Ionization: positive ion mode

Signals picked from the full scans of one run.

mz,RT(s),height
158.968,5,5.0e1
145.931,5,1.7e1
158.007,5,1.3e1
142.963,7,2.1e1
155.005,8,2.0e1
186.957,9,1.3e1
130.972,9,2.4e1
139.968,10,1.5e1
185.992,12,1.2e1
102.092,15,1.7e1
186.959,15,1.9e1
158.965,16,4.8e1
155.005,17,2.5e1
117.937,21,1.5e1
185.993,22,1.2e1
155.007,22,2.1e1
143.962,23,2.1e1
102.094,23,1.8e1
139.966,25,1.3e1
117.937,27,1.4e1
113.967,29,4.9e1
158.966,29,3.7e1
130.969,32,2.5e1
143.960,32,1.9e1
185.988,33,1.8e1
142.971,33,1.8e1
186.958,34,1.3e1
143.963,36,2.1e1
113.968,37,4.4e1
155.006,38,2.1e1
158.966,38,4.1e1
142.966,39,1.8e1
129.142,40,1.4e1
146.167,41,4.7e1
296.950,42,5.4e1
754.867,42,4.1e1
899.787,42,3.4e1
116.991,42,2.7e1
227.989,42,2.4e1
726.868,42,2.4e1
557.860,43,5.6e1
756.838,43,5.2e1
610.895,43,5.2e1
614.871,43,5.1e1
784.831,43,4.5e1
615.860,43,4.4e1
755.843,43,4.4e1
327.904,43,4.3e1
189.102,43,4.1e1
452.906,43,4.0e1
475.786,43,3.9e1
900.794,43,3.6e1
482.870,43,3.3e1
172.067,43,2.2e1
110.319,43,2.1e1
941.794,43,1.6e1
367.874,43,1.5e1
827.804,43,1.5e1
149.053,43,1.2e1
244.874,43,5.8e1
411.928,43,5.5e1
100.026,43,4.9e1
443.885,43,4.3e1
171.073,43,3.9e1
149.957,43,3.8e1
330.867,43,3.2e1
451.909,43,3.2e1
298.951,43,3.1e1
110.265,43,2.8e1
172.071,43,2.7e1
681.825,43,2.6e1
512.819,43,2.1e1
570.844,43,1.8e1
929.768,43,1.7e1
105.964,43,1.5e1
637.824,43,1.4e1
815.813,43,1.4e1
102.025,43,1.3e1
263.937,44,5.0e1
442.882,44,4.4e1
497.913,44,3.6e1
133.002,44,3.5e1
117.945,44,2.6e1
727.849,44,2.3e1
115.991,44,2.2e1
484.865,44,2.1e1
329.902,44,1.6e1
123.044,44,5.2e1
450.905,44,4.4e1
265.939,44,4.2e1
117.950,44,3.3e1
101.028,44,2.0e1
120.068,51,5.9e1
252.983,52,3.9e1
563.237,53,3.8e1
427.108,54,4.5e1
106.051,55,4.2e1
1048.313,55,5.4e1
109.032,55,5.1e1
306.139,55,3.5e1
1189.440,55,2.7e1
1634.035,55,2.0e1
441.108,56,4.9e1
115.040,56,4.4e1
514.133,56,4.2e1
189.042,56,3.6e1
451.060,56,3.5e1
1006.823,56,3.3e1
885.255,56,5.5e1
696.229,56,5.2e1
664.203,56,4.7e1
712.207,56,4.7e1
643.179,56,4.3e1
506.198,56,3.5e1
1570.496,56,3.2e1
360.150,56,3.0e1
696.719,56,2.5e1
613.158,57,5.4e1
1407.935,57,4.6e1
673.174,57,2.7e1
475.187,57,1.7e1
448.168,57,6.1e1
264.021,57,5.7e1
541.146,57,3.4e1
558.089,57,3.0e1
278.046,57,2.9e1
384.854,57,2.0e1
169.015,58,4.0e1
805.180,58,3.8e1
519.014,58,3.2e1
781.158,58,1.6e1
860.118,59,4.2e1
625.072,59,3.2e1
1444.272,59,1.3e1
1140.251,59,2.8e1
383.552,59,1.9e1
799.133,60,5.2e1
448.175,60,4.2e1
138.060,60,3.4e1
1581.304,60,2.8e1
174.890,60,1.2e1
163.059,60,1.5e1
165.059,61,3.0e1
874.076,61,2.5e1
106.053,61,2.2e1
775.142,61,2.8e1
739.158,62,6.2e1
837.143,62,5.7e1
776.118,62,4.8e1
874.095,62,2.8e1
576.113,62,4.2e1
726.216,62,1.4e1
836.137,63,3.8e1
775.151,63,3.6e1
348.079,63,3.2e1
518.027,63,1.2e1
149.062,63,1.2e1
541.653,63,1.2e1
839.142,63,1.7e1
441.102,63,1.7e1
558.085,64,2.9e1
397.043,64,2.7e1
576.102,64,4.4e1
524.206,64,3.4e1
499.124,64,1.8e1
531.070,64,1.6e1
113.968,65,1.2e1
396.041,65,6.1e1
247.049,65,4.2e1
489.199,65,3.2e1
275.999,66,4.9e1
440.031,67,1.3e1
141.964,67,1.5e1
603.092,67,1.5e1
165.059,68,4.7e1
433.022,68,2.1e1
368.001,68,1.2e1
163.066,68,1.2e1
157.013,69,2.8e1
558.093,69,1.9e1
134.044,70,2.3e1
265.016,71,3.4e1
230.996,72,2.4e1
130.050,72,5.2e1
589.079,72,2.0e1
837.123,72,1.8e1
115.040,73,2.3e1
143.037,73,1.7e1
128.042,73,1.6e1
543.142,73,5.1e1
247.044,73,3.3e1
738.153,73,2.1e1
486.026,73,1.5e1
494.029,73,1.4e1
133.034,74,1.3e1
325.049,74,5.3e1
147.080,74,3.7e1
129.021,74,2.9e1
363.001,74,2.5e1
139.006,75,1.9e1
